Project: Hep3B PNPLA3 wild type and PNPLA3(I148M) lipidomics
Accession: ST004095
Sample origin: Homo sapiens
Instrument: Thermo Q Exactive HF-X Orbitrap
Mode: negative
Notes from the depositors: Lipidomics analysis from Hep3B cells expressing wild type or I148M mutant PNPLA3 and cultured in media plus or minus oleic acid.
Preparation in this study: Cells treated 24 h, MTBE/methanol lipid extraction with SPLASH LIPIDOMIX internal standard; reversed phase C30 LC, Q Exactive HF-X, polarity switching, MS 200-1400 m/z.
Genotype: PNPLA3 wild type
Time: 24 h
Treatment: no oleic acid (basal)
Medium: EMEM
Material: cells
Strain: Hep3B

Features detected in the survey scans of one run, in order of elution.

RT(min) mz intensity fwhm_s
17.32 1063.654 2.0e5 18
17.32 820.645 7.4e4 19
17.32 1125.623 6.3e4 14
17.32 1267.616 5.7e4 10
17.32 1674.382 5.7e4 11
17.32 1012.647 4.7e4 15
17.32 812.585 4.0e4 39
17.33 991.902 2.1e5 6
17.33 1059.890 1.7e5 6
17.33 849.662 1.1e5 16
17.33 1125.849 8.2e4 6
17.33 710.649 7.0e4 33
17.33 567.536 6.9e4 54
17.33 945.728 5.4e4 17
17.33 860.171 4.6e4 7
17.33 1194.614 3.9e4 8
17.33 985.638 3.9e4 16
17.33 1676.389 3.5e4 6
17.33 1080.636 3.4e4 12
17.33 297.162 3.4e4 29
17.35 1001.841 1.1e5 7
17.35 685.506 7.1e4 60
17.35 1199.627 6.7e4 17
17.35 868.605 6.3e4 8
17.35 713.537 5.9e4 28
17.35 1041.659 5.3e4 11
17.35 860.150 4.7e4 14
17.35 1261.596 4.4e4 18
17.35 659.455 4.0e4 19
17.36 989.649 1.1e5 18
17.36 1058.640 5.1e4 18
17.36 911.706 4.9e4 19
17.36 944.661 4.6e4 14
17.36 859.233 4.6e4 13
17.36 541.483 4.2e4 14
17.36 401.082 3.9e4 27
17.38 780.634 2.3e5 4
17.38 712.646 1.8e5 5
17.38 896.677 1.4e5 21
17.38 1675.385 6.6e4 10
17.38 997.672 6.5e4 18
17.38 917.650 5.3e4 16
17.38 1008.898 4.5e4 22
17.38 582.530 3.9e4 21
17.39 1208.825 2.6e5 5
17.39 664.625 1.5e5 7
17.39 1131.640 1.2e5 15
17.39 732.613 1.1e5 4
17.39 876.683 5.0e4 13
17.39 1276.811 5.0e4 4
17.39 1193.610 4.8e4 19
17.39 852.391 4.6e4 15
17.39 211.097 4.5e4 15
17.39 1011.641 4.5e4 20
17.39 774.624 4.2e4 4
17.39 1053.625 3.5e4 11
17.39 714.541 3.5e4 27
17.41 863.704 7.9e4 17
17.41 943.653 6.8e4 14
17.41 894.621 5.9e4 10
17.41 359.071 5.5e4 24
17.41 699.617 4.9e4 6
17.41 964.702 4.8e4 12
17.41 639.593 3.9e4 37
17.41 853.379 3.5e4 9
17.41 294.982 3.4e4 13
17.42 697.610 2.4e5 8
17.42 671.594 1.7e5 7
17.42 1079.628 4.1e4 17
17.44 329.233 3.9e4 44
17.45 826.633 2.8e5 6
17.45 634.614 1.9e5 7
17.45 710.627 9.7e4 5
17.45 215.128 3.5e4 40
17.47 698.614 1.3e5 8
17.47 672.589 1.2e5 8
17.47 668.620 1.2e5 5
17.47 794.597 1.1e5 7
17.47 699.495 3.7e4 23
17.48 1378.108 1.9e5 6
17.48 1290.151 6.4e4 6
17.48 1300.091 4.6e4 4
17.50 1358.137 3.4e4 6
17.51 862.654 8.5e4 21
17.51 662.610 8.0e4 5
17.53 764.604 5.5e4 7
17.54 870.704 2.3e5 8
17.59 678.641 2.5e5 5
17.59 938.688 8.5e4 18
17.59 1141.843 3.8e4 17
17.60 249.032 3.8e4 56
17.63 723.626 4.9e4 6
17.63 696.609 4.6e4 10
17.63 920.636 3.7e4 5
17.65 852.649 2.3e5 7
17.68 737.642 1.1e5 5
17.68 784.623 9.2e4 6
17.68 834.629 6.3e4 7
17.68 814.635 5.6e4 9
17.68 674.645 5.2e4 5
17.69 710.622 1.5e5 5
17.69 900.715 4.3e4 5
17.71 802.560 3.8e4 21
17.73 720.613 2.3e5 6
17.73 866.664 9.1e4 33
17.73 1085.780 7.0e4 10
17.73 642.596 4.0e4 4
17.73 840.621 3.7e4 21
17.74 864.649 6.5e4 6
17.74 959.732 4.1e4 7
17.75 985.748 1.4e5 11
17.77 750.624 1.6e5 5
17.77 682.636 1.6e5 7
17.79 1011.764 2.0e5 11
17.80 786.638 6.9e4 6
17.83 1037.779 8.7e4 8
17.87 325.184 1.7e5 350
17.87 668.612 8.3e4 5
17.87 202.939 7.9e4 158
17.87 514.893 7.5e4 54
17.87 1417.914 5.7e4 12
17.87 203.941 5.1e4 56
17.87 1367.901 5.0e4 14
17.87 372.901 4.2e4 11
17.88 311.169 2.0e5 470
17.88 214.444 1.4e5 9
17.88 694.295 9.7e4 5
17.88 694.962 8.3e4 5
17.88 700.001 7.5e4 5
17.88 588.897 7.2e4 39
17.88 854.663 5.7e4 7
17.88 768.798 5.5e4 5
17.88 400.909 5.4e4 34
17.88 686.509 5.0e4 8
17.88 549.525 4.4e4 9
17.88 621.475 3.7e4 7
17.88 229.108 3.6e4 12
17.90 780.672 1.5e5 5
17.90 1344.270 1.3e5 4
17.90 1334.243 1.3e5 4
17.90 204.940 1.2e5 186
17.90 302.829 5.8e4 8
17.90 227.092 5.3e4 11
17.90 297.243 4.8e4 7
17.90 230.986 4.7e4 7
17.90 773.642 3.8e4 15
17.91 523.509 2.2e5 137
17.91 234.929 8.8e4 178
17.91 852.650 8.7e4 4
17.91 242.994 6.3e4 16
17.91 582.881 5.7e4 13
17.91 402.984 5.1e4 12
17.91 624.869 4.5e4 4
17.91 728.558 4.5e4 5
17.91 235.931 3.8e4 10
17.91 436.949 3.6e4 39
17.93 873.707 3.1e5 18
17.93 952.707 1.3e5 4
17.93 656.885 5.2e4 34
17.93 248.886 4.2e4 19
17.94 1393.917 1.1e5 10
17.94 385.939 6.2e4 52
17.94 795.588 5.8e4 39
17.96 1443.933 6.5e4 16
17.97 845.599 3.6e4 40
17.99 314.112 3.9e4 33
18.00 504.936 4.0e4 36
18.02 1311.124 3.7e4 27
18.06 825.633 3.5e4 23
18.08 762.600 2.1e5 99
18.08 896.635 5.4e4 8
18.09 788.639 2.7e5 5
18.09 520.910 2.3e5 67
18.09 719.586 1.1e5 131
18.09 536.884 3.4e4 44
18.11 708.651 2.2e5 6
18.11 776.639 1.6e5 6
18.11 843.592 1.4e5 62
18.11 1039.902 6.0e4 6
18.11 1107.889 4.6e4 8
18.11 782.611 3.7e4 28
18.13 1343.901 1.7e5 11
18.13 748.617 4.8e4 36
18.13 705.576 3.5e4 25
18.16 1469.947 8.2e4 12
18.16 348.954 5.3e4 108
18.17 763.604 1.1e5 99
18.17 666.642 9.3e4 5
18.17 742.632 7.0e4 83
18.17 734.629 5.2e4 6
18.17 296.893 4.4e4 24
18.19 696.651 2.6e5 6
18.19 764.639 2.3e5 5
18.19 878.665 9.4e4 6
18.19 686.622 4.9e4 4
18.21 1419.930 2.0e5 14
18.21 1391.897 1.1e5 9
18.21 524.513 9.1e4 119
18.21 684.456 6.0e4 9
18.21 1459.887 4.0e4 19
